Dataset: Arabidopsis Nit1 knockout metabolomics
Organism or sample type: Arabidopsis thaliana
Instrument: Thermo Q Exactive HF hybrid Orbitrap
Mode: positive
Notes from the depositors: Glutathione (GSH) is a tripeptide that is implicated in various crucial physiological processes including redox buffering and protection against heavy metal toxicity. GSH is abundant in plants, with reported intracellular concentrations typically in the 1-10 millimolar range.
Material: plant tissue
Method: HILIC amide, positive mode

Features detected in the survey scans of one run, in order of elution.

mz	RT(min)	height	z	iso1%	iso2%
207.0747	2.85	1.6e6	-	-	-
181.0861	2.85	1.1e6	-	-	-
281.1599	2.86	4.6e6	1	14	-
142.0977	2.86	2.0e6	-	-	-
225.0591	2.86	1.8e6	-	-	-
568.2398	2.86	1.5e6	1	29	-
225.0966	2.86	1.1e6	-	-	-
111.0919	2.87	3.6e6	-	-	-
88.0758	2.87	3.1e6	-	-	-
130.1228	2.88	2.6e6	-	-	-
598.2503	2.89	3.6e6	1	30	-
124.0871	2.89	1.4e6	-	-	-
219.1128	2.89	1.1e6	-	-	-
538.2291	2.91	3.8e6	1	31	6
95.0856	2.91	1.9e6	-	-	-
200.0920	2.92	1.8e6	-	-	-
191.1431	2.92	1.2e6	1	9	-
243.0863	2.92	1.1e6	-	-	-
194.1178	2.94	1.7e6	-	-	-
283.0791	2.94	1.7e6	-	-	-
280.1285	2.94	1.6e6	1	15	-
190.1076	2.94	1.3e6	-	-	-
69.5293	2.94	1.1e6	-	-	-
476.2286	2.95	1.9e6	1	29	-
299.0531	2.96	2.1e6	1	11	-
195.0655	2.96	1.0e6	-	-	-
100.0758	2.97	7.1e6	-	-	-
135.1169	2.97	6.7e6	1	11	-
95.0856	2.98	8.2e6	1	8	-
163.1119	2.98	4.9e6	1	13	-
189.1276	2.98	4.8e6	1	12	-
161.1326	2.98	4.7e6	1	15	-
113.0347	2.98	3.3e6	-	-	-
123.0806	2.98	3.2e6	-	-	-
425.1576	2.98	2.3e6	1	22	-
119.0857	2.98	2.2e6	1	12	-
179.1433	2.98	2.0e6	-	-	-
432.2597	2.98	1.8e6	1	22	-
151.0755	2.98	1.8e6	1	6	-
113.0598	2.98	1.6e6	-	-	-
165.1276	2.98	1.4e6	-	-	-
409.1838	2.98	1.2e6	1	19	-
339.1080	2.98	1.2e6	1	16	-
198.1127	2.98	1.1e6	-	-	-
289.0557	2.98	1.0e6	-	-	-
135.1170	3.00	5.3e6	-	-	-
141.0409	3.02	3.1e6	-	-	-
783.5735	3.02	1.1e6	-	-	-
88.0758	3.03	3.4e6	-	-	-
143.0817	3.03	9.9e5	-	-	-
97.0762	3.03	3.5e6	1	5	-
128.1071	3.05	4.6e6	-	-	-
381.1145	3.05	4.4e6	1	16	-
180.1021	3.05	4.1e6	-	-	-
346.0774	3.05	3.5e6	1	15	-
780.5544	3.05	2.5e6	-	-	-
782.5697	3.05	2.3e6	-	-	-
310.1501	3.05	2.3e6	1	14	-
192.0692	3.05	1.9e6	1	11	-
296.1708	3.05	1.7e6	1	16	-
328.1970	3.05	1.7e6	1	20	-
99.0918	3.05	1.3e6	-	-	-
174.1127	3.05	1.0e6	-	-	-
191.1215	3.05	1.1e6	-	-	-
105.4159	3.07	1.2e6	-	-	-
102.8224	3.07	1.1e6	-	-	-
416.4333	3.08	2.0e6	-	-	-
102.8205	3.08	1.5e6	-	-	-
105.4178	3.08	1.4e6	-	-	-
270.2029	3.08	1.2e6	-	-	-
108.1321	3.09	1.7e6	-	-	-
104.3992	3.09	1.6e6	-	-	-
103.8159	3.09	1.6e6	-	-	-
241.1436	3.09	1.6e6	-	-	-
503.1916	3.09	1.5e6	1	34	-
148.1142	3.09	1.4e6	-	-	-
341.1389	3.09	1.4e6	-	-	-
450.2131	3.10	1.2e6	-	-	-
133.0796	3.10	2.9e6	-	-	-
124.0871	3.11	3.0e6	-	-	-
133.0796	3.12	4.0e6	-	-	-
102.1028	3.12	1.1e6	-	-	-
180.0869	3.13	3.1e6	-	-	-
85.0285	3.13	2.3e6	-	-	-
127.0391	3.13	1.5e6	-	-	-
158.0272	3.13	5.2e6	-	-	-
120.0843	3.14	2.1e6	-	-	-
86.0965	3.14	1.5e6	-	-	-
193.0863	3.15	2.0e6	-	-	-
286.2745	3.16	6.8e6	1	18	-
268.2639	3.16	1.7e6	1	17	-
144.1133	3.16	1.0e6	-	-	-
208.1367	3.17	1.1e6	-	-	-
175.0604	3.18	5.3e6	1	7	-
85.0286	3.18	5.3e6	1	5	-
163.0755	3.18	2.2e6	-	-	-
373.1287	3.18	1.8e6	1	23	-
210.0974	3.18	1.6e6	-	-	-
781.5577	3.18	1.3e6	-	-	-
412.1211	3.18	1.1e6	-	-	-
137.0599	3.18	1.1e6	-	-	-
369.1186	3.19	6.7e6	1	19	3
99.0918	3.19	4.4e6	-	-	-
125.1075	3.19	1.2e6	-	-	-
131.0493	3.19	1.1e6	-	-	-
130.0653	3.19	2.3e6	-	-	-
204.0870	3.19	2.1e6	-	-	-
176.0379	3.19	1.7e6	-	-	-
223.1332	3.19	1.2e6	-	-	-
101.0711	3.19	1.1e6	-	-	-
245.1000	3.19	9.8e5	-	-	-
114.1028	3.20	3.3e6	-	-	-
162.0763	3.20	1.0e6	-	-	-
85.0285	3.22	5.4e6	-	-	-
223.1180	3.23	7.7e6	1	10	-
145.0497	3.23	5.4e6	-	-	-
97.0286	3.23	3.3e6	1	6	-
163.0603	3.23	3.0e6	-	-	-
127.0391	3.23	2.7e6	-	-	-
486.2340	3.23	2.2e6	1	26	-
172.0606	3.23	2.2e6	-	-	-
83.0856	3.23	1.3e6	-	-	-
454.2075	3.23	1.1e6	-	-	-
109.0286	3.23	9.7e5	-	-	-
198.0877	3.24	1.2e6	-	-	-
196.0972	3.24	1.1e6	-	-	-
119.0527	3.24	3.5e6	-	-	-
758.5697	3.24	2.1e6	1	43	-
142.0501	3.24	1.8e6	-	-	-
778.5388	3.24	1.5e6	-	-	-
200.0920	3.24	1.3e6	-	-	-
99.0806	3.24	1.1e6	-	-	-
83.0605	3.25	4.0e6	1	7	-
418.2076	3.25	1.5e6	-	-	-
241.1483	3.25	1.4e6	-	-	-
210.1573	3.25	1.2e6	-	-	-
133.0319	3.28	8.3e6	1	4	3
202.1076	3.28	7.9e6	1	10	-
69.0449	3.28	4.4e6	-	-	-
184.0972	3.28	2.6e6	-	-	-
221.1161	3.28	2.4e6	-	-	-
372.1294	3.28	2.2e6	-	-	-
191.1431	3.28	2.1e6	-	-	-
227.1642	3.28	1.8e6	1	18	-
90.0550	3.28	1.6e6	-	-	-
400.1608	3.28	1.5e6	1	10	-
393.0588	3.28	1.4e6	-	-	-
406.2442	3.29	4.0e6	1	24	-
756.5542	3.29	2.3e6	1	47	-
171.1493	3.29	1.7e6	-	-	-
366.2126	3.29	1.4e6	-	-	-
100.0758	3.30	7.6e6	-	-	-
220.1308	3.31	4.4e6	-	-	-
220.1019	3.31	1.5e6	-	-	-
98.0241	3.31	1.0e6	-	-	-
220.1283	3.32	3.5e6	-	-	-
119.0493	3.32	1.8e6	-	-	-
129.1023	3.32	6.4e6	-	-	-
409.1110	3.32	5.3e6	1	21	-
175.0392	3.32	5.0e6	1	11	-
91.0544	3.32	1.7e6	-	-	-
347.0614	3.32	1.5e6	-	-	-
92.0370	3.32	1.2e6	-	-	-
386.1212	3.34	7.1e6	-	-	-
432.1869	3.34	3.8e6	1	22	-
364.0878	3.34	3.3e6	1	15	-
795.2325	3.34	1.3e6	-	-	-
192.0420	3.34	1.0e6	-	-	-
150.0585	3.34	1.8e6	-	-	-
139.0755	3.34	1.4e6	-	-	-
86.0601	3.36	1.0e6	-	-	-
147.0442	3.39	3.4e6	-	-	-
95.0857	3.39	3.1e6	-	-	-
135.1169	3.39	2.8e6	-	-	-
225.0864	3.39	1.6e6	-	-	-
225.1485	3.40	7.8e6	1	14	-
189.1276	3.40	4.2e6	1	15	-
174.0763	3.40	2.4e6	1	9	-
149.0963	3.40	2.4e6	-	-	-
163.1119	3.40	2.1e6	-	-	-
104.0707	3.40	1.8e6	-	-	-
161.1326	3.40	1.8e6	-	-	-
328.1969	3.40	1.7e6	-	-	-
388.2053	3.40	1.7e6	-	-	-
425.1577	3.40	1.5e6	1	21	-
432.2595	3.40	1.2e6	-	-	-
119.0857	3.40	9.8e5	-	-	-
118.0653	3.41	2.3e6	-	-	-
192.0769	3.44	4.4e6	1	10	-
445.2550	3.44	2.4e6	-	-	-
282.1552	3.44	2.2e6	-	-	-
139.0503	3.44	1.7e6	-	-	-
174.1127	3.44	1.3e6	1	8	-
118.0653	3.47	3.8e6	-	-	-
162.0762	3.47	2.0e6	-	-	-
346.0776	3.47	1.9e6	-	-	-
120.0446	3.47	1.6e6	-	-	-
353.1922	3.47	1.5e6	-	-	-
111.0554	3.47	1.3e6	-	-	-
126.0551	3.47	1.2e6	-	-	-
123.0806	3.47	1.2e6	-	-	-
144.0657	3.47	1.1e6	-	-	-
117.0660	3.50	1.7e6	-	-	-
118.0653	3.50	4.7e6	1	9	-
538.2291	3.50	2.1e6	1	32	8
196.0643	3.50	1.3e6	-	-	-
262.1654	3.50	1.3e6	-	-	-
305.1500	3.50	1.2e6	1	25	-
268.1394	3.51	4.9e6	1	9	-
144.0446	3.51	2.3e6	-	-	-
209.1175	3.51	2.0e6	1	11	-
381.1145	3.51	1.9e6	1	16	-
241.1436	3.51	1.5e6	-	-	-
324.1082	3.51	1.2e6	-	-	-
598.2503	3.51	1.2e6	1	31	-
220.0819	3.51	1.1e6	-	-	-
92.0370	3.51	1.1e6	-	-	-
362.0641	3.51	1.1e6	1	17	-
209.1399	3.52	1.3e6	-	-	-
118.0653	3.54	4.2e6	-	-	-
343.1182	3.54	2.6e6	1	22	-
373.1287	3.54	2.2e6	1	26	-
84.0445	3.55	1.5e6	-	-	-
111.0442	3.55	1.0e6	-	-	-
205.0499	3.59	4.3e6	1	11	-
165.0548	3.59	1.3e6	-	-	-
193.0862	3.59	1.2e6	-	-	-
137.0599	3.59	1.2e6	-	-	-
139.9148	3.61	2.7e6	-	-	-
240.8665	3.61	9.9e5	-	-	-
413.1560	3.62	1.2e6	1	18	-
156.1134	3.64	7.6e6	-	-	-
393.0589	3.64	2.1e6	-	-	-
184.0607	3.65	6.5e6	1	9	-
171.0654	3.65	5.1e6	1	9	-
160.0606	3.65	4.7e6	1	8	-
369.1186	3.65	3.0e6	1	21	-
296.1344	3.65	2.8e6	-	-	-
114.0552	3.65	2.7e6	-	-	-
307.0851	3.65	2.5e6	-	-	-
372.1295	3.65	2.0e6	-	-	-
289.0558	3.65	2.0e6	1	14	-
97.0286	3.65	1.7e6	-	-	-
84.0445	3.65	1.6e6	-	-	-
254.1026	3.65	1.5e6	-	-	-
136.0620	3.65	1.4e6	-	-	-
147.0652	3.65	1.3e6	-	-	-
151.0755	3.65	1.2e6	-	-	-
163.0755	3.65	1.2e6	-	-	-
201.0331	3.65	1.1e6	-	-	-
142.0501	3.65	1.1e6	-	-	-
92.0370	3.65	1.0e6	-	-	-
258.0614	3.65	1.0e6	-	-	-
324.1115	3.65	9.8e5	-	-	-
191.1432	3.65	9.8e5	-	-	-
221.0594	3.66	9.1e6	1	6	-
209.1539	3.66	8.6e6	1	11	-
328.1428	3.66	8.5e6	-	-	-
228.0869	3.66	8.2e6	1	12	-
326.1272	3.66	7.7e6	-	-	-
229.1438	3.66	6.2e6	-	-	-
212.1033	3.66	6.0e6	1	9	9
404.2285	3.66	5.5e6	-	-	-
571.4728	3.66	4.9e6	-	-	-
174.0764	3.66	4.5e6	1	7	-
760.5132	3.66	3.9e6	-	-	-
240.0869	3.66	3.9e6	-	-	-
406.2443	3.66	3.6e6	1	20	-
213.1488	3.66	3.6e6	-	-	-
762.5282	3.66	2.4e6	-	-	-
310.1500	3.66	2.1e6	1	16	-
135.1170	3.66	2.1e6	-	-	-
200.0920	3.66	2.1e6	1	10	-
264.1268	3.66	2.0e6	-	-	-
400.1607	3.66	1.8e6	1	20	-
277.1109	3.66	1.7e6	-	-	-
140.0344	3.66	1.7e6	-	-	-
344.0982	3.66	1.7e6	-	-	-
227.1644	3.66	1.6e6	1	14	-
227.1280	3.66	1.6e6	-	-	-
195.0767	3.66	1.4e6	-	-	-
195.1230	3.66	1.4e6	-	-	-
98.0602	3.66	1.3e6	-	-	-
141.0548	3.66	1.2e6	-	-	-
160.0759	3.66	1.2e6	-	-	-
284.1344	3.66	9.9e5	-	-	-
199.0604	3.66	9.9e5	-	-	-
154.0500	3.67	2.7e6	-	-	-
88.0758	3.67	3.4e6	-	-	-
282.0613	3.71	9.8e5	-	-	-
176.0920	3.74	2.5e6	1	7	-
88.0758	3.78	3.6e6	-	-	-
144.9823	3.79	4.4e6	-	-	-
146.0636	3.80	4.9e6	-	-	-
378.1764	3.80	3.9e6	-	-	-
92.0370	3.80	1.2e6	-	-	-
146.0636	3.84	4.6e6	-	-	-
230.1026	3.84	2.5e6	1	11	-
118.0653	3.84	1.9e6	-	-	-
425.1577	3.84	1.3e6	1	23	-
199.0967	3.84	1.2e6	1	11	-
282.0977	3.84	1.2e6	1	14	-
88.0758	3.86	3.5e6	-	-	-
124.0395	3.87	9.0e6	1	7	-
353.1923	3.88	2.1e6	1	18	-
409.1839	3.88	1.5e6	-	-	-
174.1127	3.88	1.2e6	1	9	-
85.0649	3.91	2.6e6	-	-	-
282.1551	3.92	4.6e6	-	-	-
118.0653	3.92	1.9e6	-	-	-
143.0817	3.92	1.4e6	1	9	-
260.0769	3.92	9.9e5	-	-	-
113.0598	3.94	1.0e6	-	-	-
118.0653	3.96	1.9e6	-	-	-
163.0755	3.97	3.4e6	-	-	-
124.0395	3.97	2.4e6	-	-	-
213.0874	3.97	1.0e6	-	-	-
131.0493	3.98	2.4e6	-	-	-
163.0755	4.00	6.9e6	-	-	-
111.0554	4.02	1.2e6	-	-	-
131.0493	4.03	6.4e6	-	-	-
102.1280	4.03	4.0e6	-	-	-
381.0952	4.04	5.5e6	-	-	-
148.0606	4.04	3.7e6	1	6	-
365.1212	4.04	3.5e6	1	19	3
103.0544	4.04	2.3e6	-	-	-
118.0653	4.05	2.4e6	-	-	-
131.0493	4.05	5.3e6	-	-	-
323.1639	4.05	1.4e6	1	23	-
146.0636	4.06	4.3e6	-	-	-
162.0551	4.07	5.9e6	1	11	-
127.0391	4.07	3.4e6	-	-	-
314.1460	4.07	1.7e6	1	12	-
92.0370	4.07	1.3e6	-	-	-
170.1178	4.08	4.9e6	1	10	-
188.1284	4.08	2.7e6	1	9	-
406.2078	4.08	2.5e6	1	22	-
335.1107	4.11	2.9e6	1	14	5
225.0872	4.14	1.4e6	-	-	-
146.0636	4.15	4.0e6	-	-	-
342.2127	4.16	2.1e6	1	18	-
163.0755	4.17	6.2e6	-	-	-
88.0759	4.17	3.5e6	-	-	-
297.1549	4.18	1.1e6	1	14	-
127.0392	4.19	6.9e6	-	-	-
319.1369	4.19	4.2e6	1	12	-
146.0636	4.19	4.2e6	-	-	-
306.1188	4.19	4.1e6	1	12	-
327.0482	4.19	1.4e6	-	-	-
538.2292	4.19	1.3e6	1	33	-
270.1188	4.19	1.3e6	1	9	-
398.1487	4.19	1.2e6	-	-	-
338.1086	4.19	1.1e6	-	-	-
341.1924	4.19	1.1e6	-	-	-
189.1276	4.19	9.6e5	1	13	-
280.1395	4.21	1.0e6	-	-	-
144.9824	4.24	5.9e6	-	-	-
210.0612	4.24	1.5e6	-	-	-
379.0964	4.25	3.3e6	1	18	-
380.1921	4.25	2.6e6	1	18	-
103.0544	4.25	2.1e6	-	-	-
118.0653	4.25	2.1e6	-	-	-
503.3222	4.25	1.5e6	1	27	-
236.1132	4.25	1.0e6	1	6	-
243.1231	4.27	1.7e6	1	16	-
112.0395	4.27	1.3e6	-	-	-
261.1337	4.27	1.2e6	1	12	-
225.1124	4.28	1.4e6	1	15	-
782.5697	4.28	1.2e6	1	48	-
127.0391	4.31	7.1e6	-	-	-
103.0544	4.31	3.4e6	-	-	-
118.0653	4.31	2.2e6	-	-	-
130.0501	4.33	3.5e6	-	-	-
365.1213	4.33	2.6e6	-	-	-
780.5547	4.33	1.6e6	1	44	-
319.1289	4.33	1.3e6	-	-	-
127.0391	4.34	7.5e6	1	7	-
395.1319	4.34	7.2e6	1	17	3
211.0969	4.34	5.8e6	1	12	-
133.0650	4.34	3.2e6	1	10	-
180.0869	4.34	3.2e6	1	7	18
404.2285	4.34	3.1e6	1	21	-
291.1741	4.34	2.9e6	1	16	-
566.1877	4.34	2.7e6	1	30	5
219.1019	4.34	2.6e6	1	17	-
311.0741	4.34	2.5e6	1	13	-
758.5701	4.34	1.9e6	1	46	18
756.5549	4.34	1.5e6	1	58	-
321.1450	4.34	1.3e6	-	-	-
316.0668	4.34	1.2e6	-	-	-
92.0370	4.34	1.0e6	-	-	-
778.5390	4.34	1.0e6	1	57	-
373.1498	4.34	1.0e6	1	29	-
115.0544	4.34	9.8e5	-	-	-
89.0599	4.35	1.7e6	-	-	-
540.2448	4.38	5.9e6	1	31	-
318.1552	4.38	1.7e6	1	19	-
508.2044	4.38	1.6e6	1	24	-
767.2742	4.38	1.1e6	-	-	-
146.0636	4.43	4.1e6	-	-	-
